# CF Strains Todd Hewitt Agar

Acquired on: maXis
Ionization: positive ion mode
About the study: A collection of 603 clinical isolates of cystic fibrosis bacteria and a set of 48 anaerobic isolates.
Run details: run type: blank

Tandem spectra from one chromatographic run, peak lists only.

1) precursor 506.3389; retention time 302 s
masses: [80.9506,135.0043,175.0269,188.0639,189.0029,238.9150,265.9839,284.8725,312.9343,323.2372,323.9166,326.0382,356.9702,370.9069,371.9567,376.8920,379.0060,395.0121,435.1455,447.2000,503.1820,506.3368]
heights: [57.01,56.26,42.18,40.64,50.00,46.87,37.51,46.09,43.74,40.64,43.74,40.64,39.08,42.18,42.18,46.87,39.08,41.40,37.51,38.29,35.17,100.00]

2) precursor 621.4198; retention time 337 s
masses: [115.9752,116.0758,118.0935,130.9966,151.0160,226.0217,232.1264,269.9403,278.0316,320.1912,352.9467,388.8793,402.9726,425.3348,457.4089,460.8507,495.0444,498.9621,515.1168,523.3930,539.9971,621.4164]
heights: [8.44,7.33,6.36,8.02,10.24,7.33,7.19,8.44,6.77,8.85,7.60,6.92,6.36,10.93,7.19,8.30,7.19,7.89,6.50,6.92,11.90,100.00]

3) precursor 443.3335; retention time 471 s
masses: [101.9449,154.0881,196.8611,200.1971,204.0095,206.9274,230.8447,241.0029,252.0170,280.3010,290.9034,306.0309,326.7889,327.9435,329.2011,373.7609,383.1662,399.2352,408.2426,437.0636,441.6597,443.3350]
heights: [6.71,8.39,9.30,6.71,9.60,8.54,6.71,9.15,6.40,6.56,7.47,6.40,6.56,7.47,7.01,7.01,7.17,7.01,7.62,9.45,12.65,100.00]

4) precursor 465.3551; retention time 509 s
masses: [89.0565,111.0848,137.0933,154.0829,157.9465,161.1354,168.9601,198.9639,208.9797,222.8859,231.2764,239.1299,319.1751,352.3015,353.2243,354.2220,421.2821,435.1823,436.3027,441.3333,463.3128,465.3535]
heights: [7.45,9.08,6.23,7.18,3.79,10.03,7.86,7.18,7.18,4.47,4.47,3.93,4.74,4.34,14.64,5.42,8.54,5.83,6.10,6.77,8.94,100.00]

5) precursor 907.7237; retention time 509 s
masses: [108.0593,135.0018,140.0630,146.0882,187.0808,282.1074,345.9941,390.9171,403.9554,465.3529,466.3592,467.3567,468.3456,469.3098,478.3103,566.8948,570.9918,715.0164,757.8624,764.5208,860.3818,904.6136]
heights: [11.18,11.84,13.38,15.36,9.65,15.36,12.28,12.72,10.09,100.00,42.99,12.94,14.26,9.65,12.28,9.65,9.65,10.75,13.16,11.40,10.31,9.65]

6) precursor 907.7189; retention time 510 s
masses: [210.0472,222.8769,242.9972,349.9434,352.7567,361.9901,377.2619,385.1839,390.7441,406.8252,407.2062,421.6575,423.1937,465.3531,466.3600,467.3652,495.0670,508.9905,608.7675,634.5302,699.7783,765.0538]
heights: [8.75,5.74,6.40,5.87,7.57,6.66,7.44,7.05,7.44,6.14,6.01,5.74,6.40,100.00,39.55,10.44,5.48,5.48,5.61,5.48,6.01,7.83]

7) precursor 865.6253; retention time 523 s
masses: [84.0816,95.0891,109.1003,129.1016,176.0723,246.0344,264.8469,300.3606,301.1098,341.3140,375.1337,398.8575,500.6829,503.0254,521.9850,563.4733,565.5204,566.5217,567.5610,811.5656,821.3983,865.6297]
heights: [17.65,21.18,20.00,16.17,20.59,14.42,17.05,16.47,78.52,15.88,21.47,15.59,18.24,17.05,16.17,17.94,100.00,61.77,18.53,20.59,14.71,57.37]

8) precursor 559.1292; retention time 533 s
masses: [80.9470,107.9664,177.1107,232.1361,268.8381,302.3762,323.1692,326.7959,338.8982,353.2689,356.0733,390.9725,464.7735,471.7726,484.8634,487.3222,518.9739,523.7173,555.3068,557.4398,557.4919,559.1314]
heights: [8.59,9.69,8.28,9.22,8.44,8.59,8.75,8.12,8.12,12.50,9.22,9.53,8.75,10.94,8.59,10.63,9.22,8.75,8.12,8.28,10.94,100.00]

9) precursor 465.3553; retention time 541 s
masses: [109.1015,171.8202,184.8808,184.9070,221.0946,221.9971,235.1326,265.0320,353.2288,355.2415,375.9361,382.2723,384.2728,400.3687,404.3243,405.2563,422.4103,429.2529,436.3106,463.3612,463.4083,465.3539]
heights: [10.50,7.72,21.00,7.32,7.53,14.06,10.50,7.92,5.94,10.10,5.55,6.54,6.34,6.14,16.43,7.92,7.72,8.51,9.50,5.55,9.50,100.00]

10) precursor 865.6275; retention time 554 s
masses: [97.1004,176.0621,268.1185,284.8190,301.1135,301.1541,385.2433,443.4164,491.6505,544.1259,551.4960,557.8962,558.6995,565.5187,565.5801,566.5220,566.6546,567.5311,616.7556,663.4371,771.9609,865.6350]
heights: [10.49,11.32,14.61,11.93,34.16,12.76,10.91,11.11,11.93,13.99,11.73,10.49,11.93,100.00,18.52,35.40,10.70,15.64,12.14,11.52,11.93,12.35]

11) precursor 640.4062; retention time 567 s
masses: [128.9548,146.0906,158.0490,176.0591,200.1198,203.1207,204.1307,249.1248,261.1673,287.1819,289.1662,299.2693,344.7639,349.8357,417.2442,418.7643,443.2607,532.7909,582.9821,593.6187,638.2415,640.4083]
heights: [30.77,32.83,29.23,29.23,56.90,69.71,28.20,27.69,47.70,31.80,35.88,31.80,27.18,28.20,27.69,34.37,28.20,28.72,27.69,27.18,29.23,100.00]

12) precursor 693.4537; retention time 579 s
masses: [83.0875,147.0051,153.0853,209.0747,211.0844,273.1972,282.1376,286.8116,315.2911,379.2805,437.2162,463.3387,483.3640,505.3511,545.2896,565.1027,587.0790,591.1562,691.3588,691.4642,691.5213,693.4555]
heights: [7.63,8.10,7.63,8.26,7.79,7.95,9.81,8.41,11.99,8.41,10.75,8.26,8.10,12.15,8.26,7.95,8.26,8.10,8.10,28.20,7.79,100.00]
